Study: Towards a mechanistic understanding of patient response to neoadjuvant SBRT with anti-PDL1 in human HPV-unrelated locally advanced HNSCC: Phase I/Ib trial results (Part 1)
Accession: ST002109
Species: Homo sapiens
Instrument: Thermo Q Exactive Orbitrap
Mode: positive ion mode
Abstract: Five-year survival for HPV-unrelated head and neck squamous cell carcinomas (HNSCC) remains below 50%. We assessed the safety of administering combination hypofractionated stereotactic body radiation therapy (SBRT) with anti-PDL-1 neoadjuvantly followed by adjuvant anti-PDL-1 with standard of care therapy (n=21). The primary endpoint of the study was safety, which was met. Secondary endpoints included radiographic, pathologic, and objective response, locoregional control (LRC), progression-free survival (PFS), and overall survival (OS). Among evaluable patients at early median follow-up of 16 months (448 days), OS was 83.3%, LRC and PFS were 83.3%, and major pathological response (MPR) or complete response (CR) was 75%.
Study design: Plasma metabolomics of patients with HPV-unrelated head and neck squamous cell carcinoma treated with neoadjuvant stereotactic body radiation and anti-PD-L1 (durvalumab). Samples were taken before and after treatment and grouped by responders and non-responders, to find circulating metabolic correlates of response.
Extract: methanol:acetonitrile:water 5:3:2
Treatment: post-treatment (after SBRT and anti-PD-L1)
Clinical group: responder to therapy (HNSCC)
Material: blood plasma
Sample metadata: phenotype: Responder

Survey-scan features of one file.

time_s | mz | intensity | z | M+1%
15 | 138.986 | 2.9e4 | - | -
15 | 268.978 | 3.3e4 | - | -
15 | 357.066 | 3.2e4 | - | -
15 | 116.966 | 2.6e4 | - | -
16 | 520.139 | 3.5e4 | - | -
16 | 176.030 | 3.0e4 | - | -
16 | 174.977 | 3.0e4 | - | -
16 | 115.095 | 2.4e4 | - | -
17 | 154.122 | 3.4e4 | - | -
17 | 118.065 | 2.6e4 | - | -
17 | 117.960 | 2.5e4 | - | -
17 | 162.967 | 3.8e4 | - | -
17 | 462.146 | 3.4e4 | - | -
17 | 212.092 | 3.1e4 | - | -
17 | 179.107 | 3.0e4 | - | -
17 | 202.987 | 2.7e4 | - | -
17 | 129.979 | 2.7e4 | - | -
17 | 116.043 | 2.4e4 | - | -
18 | 166.050 | 3.2e4 | - | -
18 | 241.179 | 3.0e4 | - | -
18 | 168.055 | 3.0e4 | - | -
18 | 762.178 | 2.9e4 | - | -
18 | 139.963 | 2.7e4 | - | -
18 | 90.977 | 2.7e4 | - | -
18 | 269.247 | 2.6e4 | - | -
18 | 193.122 | 2.5e4 | - | -
18 | 129.055 | 2.1e5 | - | -
19 | 72.938 | 2.5e4 | - | -
19 | 109.065 | 2.8e4 | - | -
19 | 211.133 | 2.6e4 | - | -
20 | 150.077 | 2.9e4 | - | -
20 | 153.956 | 2.5e4 | - | -
20 | 224.011 | 4.4e4 | - | -
20 | 174.976 | 3.1e4 | - | -
20 | 143.959 | 3.0e4 | - | -
20 | 100.012 | 2.9e4 | - | -
20 | 195.102 | 2.9e4 | - | -
20 | 204.123 | 2.7e4 | - | -
20 | 140.982 | 2.5e4 | - | -
21 | 151.086 | 2.7e4 | - | -
21 | 98.985 | 2.5e4 | - | -
21 | 594.157 | 2.9e4 | - | -
21 | 73.066 | 2.6e4 | - | -
21 | 158.986 | 2.6e4 | - | -
21 | 95.044 | 2.8e4 | - | -
22 | 247.096 | 2.4e4 | - | -
22 | 301.141 | 2.2e4 | - | -
23 | 539.145 | 3.2e4 | - | -
23 | 201.148 | 3.1e4 | - | -
23 | 110.072 | 2.9e4 | - | -
23 | 103.087 | 2.4e4 | - | -
23 | 176.030 | 2.3e4 | - | -
24 | 174.076 | 3.1e4 | - | -
26 | 133.101 | 3.1e4 | - | -
26 | 537.166 | 3.0e4 | - | -
26 | 73.066 | 2.9e4 | - | -
26 | 208.097 | 2.9e4 | - | -
26 | 182.117 | 2.7e4 | - | -
26 | 85.048 | 2.6e4 | - | -
26 | 188.092 | 2.5e4 | - | -
26 | 134.060 | 2.3e4 | - | -
26 | 247.096 | 3.1e4 | - | -
26 | 100.113 | 2.9e4 | - | -
26 | 88.113 | 2.9e4 | - | -
27 | 103.087 | 2.5e4 | - | -
27 | 205.107 | 3.4e4 | - | -
27 | 215.164 | 3.3e4 | - | -
27 | 89.072 | 3.1e4 | - | -
27 | 126.046 | 3.0e4 | - | -
27 | 95.044 | 2.6e4 | - | -
27 | 179.106 | 2.5e4 | - | -
27 | 253.216 | 2.2e4 | - | -
28 | 584.205 | 4.1e4 | - | -
28 | 510.185 | 3.6e4 | - | -
28 | 118.065 | 2.9e4 | - | -
28 | 100.012 | 2.8e4 | - | -
28 | 197.117 | 2.8e4 | - | -
28 | 190.003 | 2.6e4 | - | -
28 | 159.962 | 2.5e4 | - | -
29 | 90.977 | 3.4e4 | - | -
29 | 91.028 | 3.1e4 | - | -
29 | 109.023 | 2.7e4 | - | -
29 | 111.064 | 2.5e4 | - | -
29 | 127.967 | 2.4e4 | - | -
29 | 117.960 | 2.4e4 | - | -
29 | 161.050 | 2.3e4 | - | -
29 | 95.050 | 2.1e4 | - | -
29 | 116.053 | 2.9e4 | - | -
32 | 166.050 | 2.6e4 | - | -
33 | 174.991 | 2.1e5 | - | -
33 | 163.002 | 9.1e4 | - | -
33 | 133.968 | 6.7e4 | - | -
33 | 276.954 | 1.7e5 | - | -
33 | 258.944 | 1.6e5 | - | -
33 | 156.984 | 1.4e5 | - | -
33 | 193.002 | 1.4e5 | - | -
33 | 247.948 | 8.8e4 | - | -
33 | 413.950 | 8.8e4 | - | -
33 | 144.992 | 8.5e4 | - | -
33 | 283.993 | 2.3e5 | - | -
